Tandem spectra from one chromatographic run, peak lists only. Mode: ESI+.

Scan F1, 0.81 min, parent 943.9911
943.983:999 728.455:440 225.056:305 552.814:285 783.365:280 164.918:259 755.398:243 922.749:243 542.778:238 287.096:228 721.748:228 598.965:202 714.072:202 829.196:197 731.899:191 723.554:186 752.680:186 760.620:186 780.741:171 657.858:150 428.138:145 713.780:83 862.870:78 453.652:31

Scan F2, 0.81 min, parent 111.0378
98.509:999 108.538:649 99.531:512 88.024:504 90.522:470

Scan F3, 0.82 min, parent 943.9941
943.992:999 653.877:200 748.938:193 725.732:155 766.014:155 348.986:135 617.759:135 797.247:135 789.699:129 723.849:126 536.714:116 315.056:113 753.357:110 892.797:106 164.916:103 752.953:103 788.760:100 871.594:100 613.118:93 621.837:93 835.833:87 828.864:84 750.930:74 786.657:74 610.168:61 614.975:45

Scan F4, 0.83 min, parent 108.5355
98.010:999 97.026:780 95.012:643 99.054:274

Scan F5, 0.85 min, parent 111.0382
87.003:999 79.018:678 97.030:669 99.012:643 91.027:565 96.006:539 77.998:417 87.920:321 100.031:139

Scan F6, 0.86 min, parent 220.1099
176.117:999 163.035:799 220.107:539 95.063:426 185.119:393 173.128:380 143.063:360 175.095:346 191.013:333 204.090:326 177.120:313 178.934:313 126.950:286 161.023:280 163.106:266 180.143:260 175.031:253 156.082:246 180.010:233

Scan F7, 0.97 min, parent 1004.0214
943.995:999 944.993:453 945.986:273 84.910:240 695.873:240 807.569:240 976.885:229 713.111:218 534.910:213 731.893:213 862.689:213 926.122:197 770.173:191 266.011:164 175.038:147 936.642:136 925.922:126 944.213:115 301.055:104 930.907:98 515.918:33

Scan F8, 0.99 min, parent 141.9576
82.026:999 109.029:708 126.957:454 80.947:436 83.023:427 101.995:400

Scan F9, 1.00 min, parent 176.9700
158.003:999 158.957:528 163.045:454 157.973:419 141.961:413 139.958:402 126.042:390 159.966:362 123.080:304 128.955:293 113.095:270 106.990:264 131.048:264 157.015:264 101.939:258 176.969:235 158.085:190 165.072:103

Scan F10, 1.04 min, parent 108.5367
90.969:999 107.019:895 87.004:623 90.948:428

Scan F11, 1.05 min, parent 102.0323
88.022:999 97.027:931 79.018:606 85.027:529

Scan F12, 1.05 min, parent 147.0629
129.055:999 147.062:536 86.060:503 97.032:503 131.068:479 108.954:455 101.061:374 88.978:366 111.039:341 141.018:309

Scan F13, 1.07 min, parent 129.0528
111.046:999 101.060:689 110.011:535 106.028:366

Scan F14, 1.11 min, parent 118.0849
118.086:999 116.965:358 118.123:234 117.971:166

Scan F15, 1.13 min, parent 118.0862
118.084:999 99.038:215 113.968:136

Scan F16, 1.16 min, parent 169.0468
169.050:999 151.095:944 159.014:911 151.981:736 107.056:659 137.041:637 153.094:615 141.976:604 156.995:593 127.960:560 85.027:549 150.934:549 151.074:527 91.053:494 116.961:483 139.979:395 151.999:220

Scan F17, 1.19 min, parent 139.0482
116.965:999 98.984:581 114.974:560 98.954:510 84.957:449 139.051:357

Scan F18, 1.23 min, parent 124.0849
100.029:999 112.043:663 124.088:639 101.975:512 82.022:440 107.056:376 101.989:328 106.988:288 105.009:104

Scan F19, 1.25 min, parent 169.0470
169.049:999 123.080:515 151.110:507 151.945:429 152.099:312 80.942:273 133.081:242 166.875:109

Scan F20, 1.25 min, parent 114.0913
114.090:999 114.064:349 114.214:146

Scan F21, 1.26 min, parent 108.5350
98.510:999 90.960:274 97.534:270 97.515:224 99.279:65 102.110:65 98.988:50 100.417:47

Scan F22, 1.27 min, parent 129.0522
101.056:999 111.965:451 111.047:433 129.050:362 102.064:248

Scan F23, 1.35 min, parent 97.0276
97.005:999 96.038:278

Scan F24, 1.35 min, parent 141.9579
139.982:999 106.945:951 83.022:935 80.890:854 99.956:854 97.063:838 122.063:838 117.963:741 125.092:741

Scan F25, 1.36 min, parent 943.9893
943.989:999 737.163:255 637.786:210 696.424:199 936.648:195 493.151:188 183.090:184 475.893:180 247.081:169 336.911:169 524.988:165 925.124:165 917.894:158 383.222:154 635.213:154 129.053:150 913.755:146 581.847:143 751.001:139 859.289:128 926.824:128 611.799:124 798.112:124 619.059:105 291.902:101 833.834:101 742.082:98 932.685:86 608.078:83 795.721:75 651.921:56 826.011:56 797.550:23

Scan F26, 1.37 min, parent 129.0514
127.053:999 95.031:941 110.072:912 111.043:898 98.010:652

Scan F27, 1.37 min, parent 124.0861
124.087:999 91.026:761 97.005:623 83.026:603 96.874:564 107.087:455 105.001:435 83.059:425 107.068:287

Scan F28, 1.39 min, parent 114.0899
114.091:999 96.087:183 82.043:141

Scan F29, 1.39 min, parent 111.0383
96.007:999 97.030:972 79.017:945 88.021:918 99.012:851 87.003:702 99.125:351

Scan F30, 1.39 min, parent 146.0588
146.063:999 116.962:868 127.973:789 111.044:776 123.969:710 144.018:710 84.959:644 143.990:618 129.050:486 119.045:447 128.016:197

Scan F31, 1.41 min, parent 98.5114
88.023:999 96.007:704

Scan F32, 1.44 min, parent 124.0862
124.086:999 113.036:659 91.024:631 100.031:613 107.961:462 106.988:405 101.060:85

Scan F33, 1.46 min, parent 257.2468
257.248:999 133.086:340 149.135:312 177.085:295 239.147:290 176.932:278 199.103:278 97.109:272 115.079:255 158.123:244 85.100:238 101.060:227 86.097:153 240.039:102

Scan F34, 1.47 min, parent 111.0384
87.007:999 99.014:948 100.031:858 90.005:743 79.020:692 97.024:653 111.037:551 100.097:320 103.068:179

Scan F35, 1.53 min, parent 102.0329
88.021:999 97.024:901 79.018:749 100.031:500

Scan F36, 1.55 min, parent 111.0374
99.013:999 87.905:396 79.016:380 102.036:368 87.004:340 97.030:329 88.023:318 96.007:307 108.037:307 100.047:262 97.964:128

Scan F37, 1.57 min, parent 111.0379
99.011:999 87.004:986 88.023:851 97.028:690 102.036:400 83.044:348

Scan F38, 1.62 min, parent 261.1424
261.140:999 132.103:494 244.116:482 218.120:464 143.997:411 198.111:400 133.102:341 243.138:317 257.077:306 84.047:288 86.095:288 118.943:276 204.033:264 226.894:247 195.957:235 244.231:206 203.029:159

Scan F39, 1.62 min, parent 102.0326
97.029:999 79.016:959 84.961:594

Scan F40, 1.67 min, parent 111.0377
99.012:999 96.009:642 109.031:595 88.032:507 87.004:484 102.031:444 109.145:214

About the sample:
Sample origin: Homo sapiens
Acquired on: maXis
Study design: Skin swabs from healthy volunteers were collected weekly over 9 weeks while beauty product use was stopped, then a set of common products was applied, then normal routines resumed. The study asks how personal care products change skin chemistry and how long their ingredients persist.
Time: week 0
Material: skin swab, Arm
Method: C18 positive ESI, maXis Q-TOF
Treatment: personal products before study
Clinical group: healthy
Dataset: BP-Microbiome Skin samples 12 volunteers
